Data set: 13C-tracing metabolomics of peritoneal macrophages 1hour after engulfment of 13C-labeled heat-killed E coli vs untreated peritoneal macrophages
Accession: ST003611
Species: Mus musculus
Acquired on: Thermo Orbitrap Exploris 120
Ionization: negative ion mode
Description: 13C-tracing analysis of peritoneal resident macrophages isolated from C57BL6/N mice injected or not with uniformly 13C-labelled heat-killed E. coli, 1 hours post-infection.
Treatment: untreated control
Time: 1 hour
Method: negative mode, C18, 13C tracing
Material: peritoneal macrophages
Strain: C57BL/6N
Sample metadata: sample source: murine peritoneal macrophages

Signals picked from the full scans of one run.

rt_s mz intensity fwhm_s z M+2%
130 280.931 3.2e5 1 - -
130 459.327 2.4e5 6 - -
130 503.163 2.0e5 11 - -
130 368.265 1.5e5 2 - -
130 297.244 1.3e5 2 - -
130 422.302 1.3e5 2 - -
130 586.531 1.1e5 3 - -
130 91.022 7.8e5 1 - -
130 389.273 5.9e5 14 - -
130 378.250 5.1e5 2 - -
130 593.391 4.1e5 2 - -
130 569.333 2.7e5 1 - -
130 387.275 2.3e5 13 - -
130 429.286 2.2e5 11 - -
130 425.291 2.2e5 12 - -
130 417.286 1.8e5 1 - -
130 510.263 1.7e5 5 - -
130 287.114 1.6e5 4 - -
130 461.239 1.5e5 2 - -
130 439.256 1.4e5 3 - -
130 351.231 5.4e5 2 - -
130 604.462 3.3e5 2 - -
130 160.038 2.3e5 5 - -
130 273.207 2.1e5 3 - -
130 448.167 1.8e5 15 - -
130 216.854 1.3e5 4 - -
130 87.045 1.3e5 3 - -
130 202.076 1.2e5 2 - -
131 297.047 9.7e5 2 - -
131 346.260 3.8e5 1 - -
131 369.265 3.3e5 2 - -
131 549.365 3.3e5 2 - -
131 505.338 3.0e5 2 - -
131 65.275 2.8e5 1 - -
131 303.181 2.5e5 4 - -
131 641.358 2.3e5 1 - -
131 665.449 2.3e5 1 - -
131 397.296 2.1e5 3 - -
131 363.275 1.5e5 4 - -
131 868.607 1.4e5 3 - -
131 83.050 8.4e5 2 - -
131 367.223 8.3e5 11 - -
131 127.040 6.3e5 2 - -
131 509.261 5.0e5 11 - -
131 421.299 5.0e5 12 - -
131 183.139 4.9e5 2 - -
131 347.262 3.4e5 14 - -
131 339.179 3.3e5 2 - -
131 427.306 3.0e5 7 - -
131 687.579 2.7e5 11 - -
131 66.010 2.5e5 12 - -
131 353.164 2.5e5 1 - -
131 471.296 2.3e5 8 - -
131 515.359 2.1e5 1 - -
131 441.322 1.6e5 4 - -
131 776.580 1.4e5 5 - -
131 840.575 1.3e5 4 - -
131 617.482 9.1e5 11 - -
131 377.290 8.0e5 16 - -
131 377.300 5.7e5 7 - -
131 389.283 3.1e5 3 - -
131 283.155 2.1e5 4 - -
131 329.161 1.8e5 5 - -
131 455.302 1.7e5 9 - -
131 136.893 1.2e5 3 - -
131 611.037 9.0e5 1 - -
131 281.249 3.1e5 42 - -
132 353.270 3.5e5 2 - -
132 339.236 2.9e5 16 - -
132 481.302 2.6e5 20 - -
132 473.403 1.7e5 2 - -
132 371.280 1.4e5 3 - -
132 645.531 5.8e5 2 - -
132 368.219 5.2e5 12 - -
132 653.358 5.1e5 4 - -
132 343.267 4.0e5 17 - -
132 579.412 3.5e5 2 - -
132 466.310 2.8e5 12 - -
132 441.286 2.6e5 5 - -
132 339.291 1.6e5 2 - -
132 91.305 1.5e5 6 - -
132 389.335 3.8e5 5 - -
132 629.028 3.1e5 1 - -
132 483.333 1.8e5 5 - -
132 574.451 1.3e5 1 - -
132 261.985 1.3e5 4 - -
132 287.186 1.3e5 2 - -
132 313.181 5.1e5 1 - -
132 120.032 4.8e5 9 - -
132 547.422 2.7e5 13 - -
132 427.270 1.8e5 2 - -
132 557.333 1.8e5 2 - -
133 594.375 4.1e5 9 - -
133 500.278 4.1e5 3 - -
133 369.301 3.6e5 1 - -
133 302.234 3.0e5 1 - -
133 381.195 2.8e5 7 - -
133 403.325 2.3e5 11 - -
133 830.592 2.2e5 19 - -
133 485.312 2.1e5 12 - -
133 654.360 1.9e5 4 - -
133 401.218 1.7e5 4 - -
133 363.203 1.7e5 7 - -
133 281.212 1.6e5 5 - -
133 373.187 1.5e5 4 - -
133 213.186 1.4e5 4 - -
133 404.293 7.9e5 13 - -
133 611.384 6.1e5 15 - -
133 427.182 5.0e5 9 - -
133 418.344 3.2e5 11 - -
133 337.238 2.7e5 5 - -
133 577.433 2.4e5 3 - -
133 223.028 2.3e5 3 - -
133 283.192 2.1e5 4 - -
133 499.328 1.6e5 9 - -
133 301.166 1.5e5 3 - -
133 403.197 1.5e5 2 - -
133 778.559 1.3e5 1 - -
133 227.202 4.8e5 13 - -
133 345.283 2.3e5 16 - -
133 363.185 2.3e5 12 - -
133 422.302 2.2e5 3 - -
133 242.176 2.0e5 9 - -
133 405.213 1.4e5 2 - -
134 283.228 7.6e5 2 - -
134 611.402 7.5e5 6 1 -
134 618.485 3.6e5 9 - -
134 239.165 3.5e5 3 - -
134 534.354 3.1e5 5 - -
134 703.598 2.0e5 8 - -
134 221.082 1.9e5 3 - -
134 97.328 8.0e5 32 - -
134 387.294 4.1e5 10 - -
134 411.312 2.7e5 11 - -
134 307.205 2.5e5 6 - -
134 295.228 2.5e5 3 - -
134 390.294 2.4e5 3 - -
134 301.129 2.2e5 11 - -
134 287.223 2.0e5 3 - -
134 161.914 5.0e5 12 - -
134 454.274 3.3e5 16 - -
134 758.498 3.2e5 6 - -
134 406.307 3.0e5 4 - -
134 243.124 3.0e5 6 - -
134 97.579 1.7e5 29 - -
134 385.296 1.3e5 2 - -
134 253.217 3.0e5 15 - -
134 132.900 2.7e5 9 - -
134 677.449 2.5e5 5 - -
134 406.263 1.8e5 6 - -
135 474.388 5.3e5 10 - -
135 339.254 3.5e5 4 - -
135 393.313 3.1e5 10 - -
135 405.286 2.6e5 11 - -
135 201.113 1.9e5 1 - -
135 168.989 1.9e5 5 - -
135 485.349 1.6e5 3 - -
135 778.594 1.5e5 2 - -
135 762.507 7.6e5 11 - -
135 588.467 5.0e5 1 - -
135 780.596 3.6e5 3 1 -
135 589.470 3.6e5 2 - -
135 881.519 3.4e5 2 - -
135 842.980 3.1e5 6 - -
135 779.592 2.9e5 5 - -
135 355.249 2.1e5 2 - -
135 359.171 1.9e5 5 - -
135 802.672 9.7e5 3 - -
135 799.661 7.3e5 3 1 102
135 221.155 6.9e5 1 - -
135 399.275 4.8e5 2 - -
135 597.529 3.8e5 7 - -
135 814.560 3.5e5 6 - -
135 784.513 3.4e5 4 - -
135 795.648 3.1e5 4 - -
135 794.645 3.0e5 3 - -
135 597.368 2.2e5 8 - -
135 118.016 1.9e5 6 - -
135 776.581 1.7e5 1 - -
135 717.527 1.7e5 4 - -
135 723.516 8.9e5 12 - -
135 419.152 8.7e5 18 - -
135 135.895 7.4e5 7 - -
135 535.413 6.5e5 16 - -
135 798.658 4.7e5 3 - -
135 796.651 3.9e5 4 - -
135 438.253 2.7e5 12 - -
135 561.438 2.5e5 14 - -
135 171.066 2.4e5 8 - -
135 539.326 2.4e5 25 - -
135 137.892 2.2e5 13 - -
135 435.261 1.9e5 16 - -
135 133.992 1.6e5 1 - -
136 599.500 7.0e5 6 - -
136 429.214 5.1e5 7 - -
136 797.655 3.7e5 3 - -
136 421.148 3.4e5 5 - -
136 439.256 2.4e5 12 - -
136 243.160 2.1e5 4 - -
136 409.296 1.9e5 5 - -
